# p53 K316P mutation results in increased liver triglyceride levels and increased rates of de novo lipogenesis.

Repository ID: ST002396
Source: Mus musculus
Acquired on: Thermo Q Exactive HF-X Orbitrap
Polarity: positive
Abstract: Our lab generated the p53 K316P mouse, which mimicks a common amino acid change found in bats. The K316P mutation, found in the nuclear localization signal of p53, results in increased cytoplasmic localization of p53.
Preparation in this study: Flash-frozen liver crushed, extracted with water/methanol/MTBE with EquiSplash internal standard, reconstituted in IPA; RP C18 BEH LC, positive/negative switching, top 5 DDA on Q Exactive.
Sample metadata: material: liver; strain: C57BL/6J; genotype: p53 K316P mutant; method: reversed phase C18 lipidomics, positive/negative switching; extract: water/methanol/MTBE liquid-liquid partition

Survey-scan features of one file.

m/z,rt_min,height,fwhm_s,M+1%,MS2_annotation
649.5194,13.95,1.7e8,8,52,
998.8173,13.95,6.7e7,10,72,C65H108NO6+
992.8644,13.95,3.2e7,8,65,
1006.8817,13.95,3.0e7,7,55,
623.5037,13.97,3.7e8,8,47,
966.8485,13.97,3.6e7,7,71,
911.7883,13.97,3.3e7,9,-,
901.7256,13.99,2.4e8,8,64,
974.8165,13.99,2.3e8,11,74,TG 60:9; C63H104O6 [M+NH4]+
934.7871,13.99,5.5e7,9,58,
917.6992,13.99,4.0e7,11,64,
846.7551,14.04,2.9e9,5,61,
573.4882,14.04,8.3e8,5,41,
549.4883,14.04,4.7e8,5,35,C35H65O4+
820.7391,14.04,2.2e8,8,54,TG 48:2; C51H94O6 [M+NH4]+
547.4725,14.04,1.5e8,5,44,C35H63O4+
851.7098,14.04,7.4e7,5,64,C53H96O6 [M+Na]+
829.7291,14.04,7.0e7,5,45,C53H97O6+
523.4726,14.04,3.0e7,7,-,
601.5193,14.06,1.6e9,9,44,C39H69O4+
1701.4930,14.06,2.8e7,8,114,
898.7861,14.08,5.9e9,11,64,TG 54:5; C57H100O6 [M+NH4]+
575.5037,14.08,2.6e9,9,42,C37H67O4+
599.5039,14.08,2.1e9,8,43,
881.7594,14.08,4.7e8,11,61,
1753.5250,14.08,6.0e7,8,114,
837.7323,14.08,4.5e7,7,59,
872.7710,14.10,1.3e10,8,62,
855.7443,14.10,9.4e8,8,57,
877.7258,14.10,1.6e8,18,64,
1727.5079,14.10,9.2e7,8,125,
942.8509,14.10,3.6e7,14,70,
956.8652,14.10,2.9e7,16,70,
893.6995,14.10,2.9e7,18,45,
922.7864,14.15,2.4e9,7,66,C59H104NO6+
905.7589,14.15,1.9e8,7,63,
649.5195,14.15,1.4e8,7,45,
623.5037,14.15,1.4e8,7,49,
927.7423,14.17,6.2e7,8,71,
933.7903,14.22,1.2e8,11,74,
369.3518,14.22,3.7e7,7,24,
950.8168,14.24,1.0e9,11,65,
860.7706,14.24,5.6e8,7,63,
886.7860,14.24,4.6e8,10,64,TG 53:4; C56H100O6 [M+NH4]+
651.5350,14.24,2.4e8,7,47,
587.5035,14.24,1.1e8,7,38,C38H67O4+
563.5038,14.24,9.8e7,7,42,C36H67O4+
834.7547,14.24,8.6e7,8,57,TG 49:2; C52H96O6 [M+NH4]+
561.4880,14.24,7.1e7,5,41,C36H65O4+
955.7719,14.24,6.2e7,10,63,
924.8013,14.26,3.3e9,11,65,
907.7746,14.26,3.5e8,10,65,
929.7567,14.26,1.9e8,8,65,C59H102O6 [M+Na]+
912.8017,14.26,1.2e8,8,60,
589.5194,14.26,9.3e7,7,43,
1000.8334,14.26,3.4e7,10,60,C65H110NO6+
945.7299,14.26,3.1e7,8,67,
625.5192,14.29,4.0e8,7,47,
903.7412,14.29,2.4e8,7,65,
976.8326,14.29,2.1e8,11,68,TG 60:8; C63H106O6 [M+NH4]+
968.8659,14.29,3.3e7,5,80,
919.7164,14.29,3.2e7,5,62,
936.8006,14.31,4.4e7,8,61,
938.8152,14.31,3.1e7,7,58,
1002.8468,14.31,2.9e7,8,76,
854.7293,14.33,3.8e7,4,-,
549.4879,14.36,2.8e8,5,38,C35H65O4+
900.8015,14.38,4.7e9,11,64,
603.5341,14.38,7.8e8,12,42,
822.7550,14.38,1.1e8,8,56,TG 48:1; C51H96O6 [M+NH4]+
1757.5534,14.38,7.2e7,8,104,
874.7863,14.40,1.4e10,8,61,
601.5193,14.40,3.4e9,10,41,C39H69O4+
575.5036,14.40,2.6e9,10,42,C37H67O4+
577.5190,14.40,2.0e9,10,40,
857.7594,14.40,3.1e8,7,59,
1731.5396,14.40,1.7e8,7,119,
839.7507,14.40,3.5e7,7,56,
848.7704,14.42,2.0e9,10,57,TG 50:2; C53H98O6 [M+NH4]+
1705.5262,14.42,5.5e7,10,124,
551.5037,14.45,2.6e8,8,40,C35H67O4+
883.7746,14.47,1.8e8,14,59,
853.7257,14.47,4.8e7,14,-,C53H98O6 [M+Na]+
944.8651,14.47,3.8e7,18,-,C60H114NO6+
879.7415,14.49,2.4e8,18,63,
627.5351,14.49,2.0e8,14,45,
906.7604,14.49,8.7e7,14,-,
977.8357,14.49,6.5e7,8,-,
926.8175,14.51,1.5e9,14,67,TG 56:5; C59H104O6 [M+NH4]+
895.7159,14.51,3.6e7,18,60,
958.8767,14.51,3.0e7,18,80,
952.8330,14.54,6.5e8,11,62,C61H110NO6+
978.8486,14.54,1.6e8,11,67,C63H112NO6+
909.7897,14.54,1.6e8,11,66,
653.5507,14.54,1.5e8,5,42,C43H73O4+
563.5038,14.54,1.1e8,7,43,C36H67O4+
935.8059,14.54,7.1e7,10,66,
679.5659,14.54,3.2e7,8,49,
888.8019,14.56,8.8e8,7,62,C56H106NO6+
862.7865,14.56,4.0e8,8,62,
914.8175,14.56,2.3e8,10,72,
589.5195,14.56,1.6e8,8,47,
836.7710,14.56,8.8e7,7,60,TG 49:1; C52H98O6 [M+NH4]+
615.5350,14.56,7.0e7,7,58,
867.7418,14.56,4.0e7,7,61,
617.5510,14.56,3.5e7,8,51,
591.5353,14.58,1.2e8,7,44,
893.7572,14.58,8.7e7,7,70,C56H102NaO6+
957.7884,14.58,6.9e7,10,60,
565.5198,14.58,4.0e7,5,45,
1004.8640,14.58,3.1e7,11,61,
369.3518,14.61,5.3e8,5,30,C27H45+
931.7731,14.61,1.7e8,11,64,
666.6188,14.61,7.7e7,5,49,CE 18:2; C45H76O2 [M+NH4]+
1315.2047,14.61,4.8e7,5,-,
896.7703,14.61,3.4e7,12,-,
1053.9304,14.61,3.1e7,5,76,
761.7385,14.63,1.8e8,5,56,
625.5195,14.63,7.5e7,7,43,
778.7651,14.63,5.6e7,5,54,
735.7226,14.65,3.6e7,5,62,
876.8018,14.70,8.0e9,8,62,TG 52:2; C55H102O6 [M+NH4]+
902.8173,14.70,3.5e9,11,64,TG 54:3; C57H104O6 [M+NH4]+
577.5192,14.70,3.2e9,9,40,
603.5349,14.70,2.6e9,11,43,
629.5505,14.70,2.8e8,12,46,
1735.5702,14.70,1.2e8,8,118,
859.7744,14.70,7.2e7,8,60,C55H102O6 [M+H]+
885.7903,14.70,6.4e7,11,76,C57H104O6 [M+H]+
1761.5874,14.70,5.5e7,9,138,
850.7860,14.72,1.5e9,8,59,
1709.5568,14.72,5.0e7,7,138,
551.5036,14.74,3.8e8,8,37,
631.5660,14.76,1.3e8,13,50,
824.7706,14.76,1.2e8,8,66,
928.8320,14.79,9.7e8,15,66,TG 56:4; C59H106O6 [M+NH4]+
881.7570,14.79,3.0e8,15,58,C55H102O6 [M+Na]+
907.7725,14.79,1.8e8,10,62,
978.8492,14.79,8.0e7,7,64,
855.7422,14.79,6.8e7,12,67,
599.5039,14.79,6.3e7,15,43,
911.8058,14.79,5.6e7,8,62,
627.5350,14.79,5.5e7,15,41,
897.7305,14.79,4.3e7,16,59,
946.8793,14.79,4.0e7,16,58,
1740.5223,14.79,2.8e7,9,125,
933.7881,14.81,8.2e7,8,66,
1795.4823,14.81,3.1e7,5,139,
954.8486,14.83,3.1e8,14,68,C61H112NO6+
879.7415,14.83,3.8e7,15,60,
959.8042,14.83,3.4e7,14,64,C61H108NaO6+
960.8943,14.83,3.2e7,17,66,
655.5664,14.83,3.0e7,12,49,
617.5509,14.85,9.3e7,7,47,
898.7859,14.85,5.5e7,40,-,TG 54:5; C57H100O6 [M+NH4]+
942.8487,14.85,5.4e7,11,69,
1006.8798,14.85,2.9e7,12,75,
890.8179,14.88,4.6e8,7,62,
916.8334,14.88,2.4e8,8,67,TG 55:3; C58H106O6 [M+NH4]+
864.8023,14.88,1.7e8,7,59,TG 51:1; C54H102O6 [M+NH4]+
591.5353,14.88,1.5e8,7,43,C38H71O4+
980.8642,14.88,1.1e8,14,67,C63H114NO6+
896.7723,14.88,5.6e7,11,41,
895.7723,14.88,5.2e7,8,-,
565.5198,14.88,3.6e7,7,34,C36H69O4+
922.7873,14.88,3.3e7,12,-,
921.7865,14.88,3.1e7,8,-,
1081.9626,14.88,2.8e7,7,70,
619.5658,14.90,2.9e7,8,40,
673.5896,14.97,9.5e7,5,50,
1020.9559,14.97,3.4e7,5,37,
1324.1912,14.97,3.1e7,5,98,
631.5664,14.99,6.3e8,9,44,
369.3518,14.99,5.5e8,7,29,C27H45+
956.8640,14.99,3.5e8,11,72,TG 58:4; C61H110O6 [M+NH4]+
935.8043,14.99,1.7e8,11,64,
763.7541,14.99,8.0e7,7,59,
1319.2361,14.99,7.2e7,7,110,
659.5972,14.99,4.7e7,9,46,
961.8198,14.99,4.6e7,12,75,
668.6342,14.99,3.4e7,7,55,CE 18:1; C45H78O2 [M+NH4]+
1019.9518,14.99,3.2e7,7,-,
904.8334,15.01,2.7e9,9,65,TG 54:2; C57H106O6 [M+NH4]+
930.8488,15.01,1.4e9,9,66,
909.7885,15.01,3.2e8,9,61,
657.5820,15.01,1.0e8,8,50,
982.8799,15.01,5.5e7,21,67,
878.8175,15.03,1.5e9,7,62,
605.5506,15.03,9.8e8,8,43,C39H74O5 [M+H-H2O]+
925.7624,15.03,3.8e7,11,64,
974.9118,15.03,3.7e7,11,66,
988.9277,15.03,2.8e7,9,60,
579.5349,15.05,3.6e8,8,42,
883.7728,15.05,1.7e8,7,58,C55H104O6 [M+Na]+
852.8017,15.07,1.9e8,7,57,
857.7578,15.07,2.9e7,8,54,
918.8491,15.16,1.0e8,9,63,TG 55:2; C58H108O6 [M+NH4]+
944.8645,15.16,5.1e7,10,68,C60H114NO6+
563.5404,15.18,1.2e8,6,41,
589.5560,15.18,4.9e7,9,43,
619.5667,15.18,3.1e7,8,43,C40H75O4+
862.8238,15.18,2.8e7,9,69,C55H104O5 [M+NH4]+
892.8333,15.20,6.4e7,6,60,TG 53:1; C56H106O6 [M+NH4]+
537.5246,15.20,3.9e7,6,40,
591.5711,15.20,3.1e7,8,44,
565.5553,15.23,3.7e7,8,40,
659.5979,15.29,1.1e8,9,47,C43H79O4+
984.8959,15.29,1.1e8,10,66,
958.8805,15.31,2.9e8,9,68,
963.8360,15.31,3.0e7,9,64,C61H112NaO6+
932.8649,15.33,6.3e8,8,65,TG 56:2; C59H110O6 [M+NH4]+
633.5822,15.33,2.5e8,7,45,
937.8202,15.33,6.7e7,8,58,
906.8493,15.35,6.1e8,7,63,TG 54:1; C57H108O6 [M+NH4]+
607.5665,15.35,1.2e8,7,44,
911.8045,15.35,6.7e7,7,61,
661.6119,15.35,3.4e7,9,43,
880.8334,15.38,1.0e8,7,60,TG 52:0; C55H106O6 [M+NH4]+
242.2844,15.38,3.9e7,186,-,
591.5719,15.51,6.7e7,7,42,
619.6030,15.51,2.9e7,8,46,
565.5561,15.56,6.4e7,7,41,
593.5869,15.56,2.9e7,8,41,
960.8968,15.67,1.2e8,11,68,TG 58:2; C61H114O6 [M+NH4]+
934.8810,15.67,1.0e8,7,64,
986.9123,15.67,8.3e7,11,71,TG 60:3; C63H116O6 [M+NH4]+
661.6138,15.67,4.3e7,8,48,
908.8651,15.72,3.0e7,8,61,
619.6032,15.85,4.4e7,8,45,
593.5876,15.90,3.9e7,8,42,
988.9283,16.01,3.9e7,9,68,
962.9125,16.03,3.6e7,9,67,TG 58:1; C61H116O6 [M+NH4]+
1195.1271,16.08,5.4e7,7,94,
1263.1893,16.53,1.9e8,7,100,
1331.2515,17.00,1.7e8,7,106,
1066.9533,17.02,2.9e7,8,78,
758.5693,18.25,9.4e7,5,47,PC 34:2; C42H80NO8P [M+H]+
782.5694,18.25,7.8e7,4,49,
806.5693,18.25,6.3e7,4,50,PC 38:6; C46H80NO8P [M+H]+
810.5999,18.25,3.0e7,5,51,PC 38:4; C46H84NO8P [M+H]+
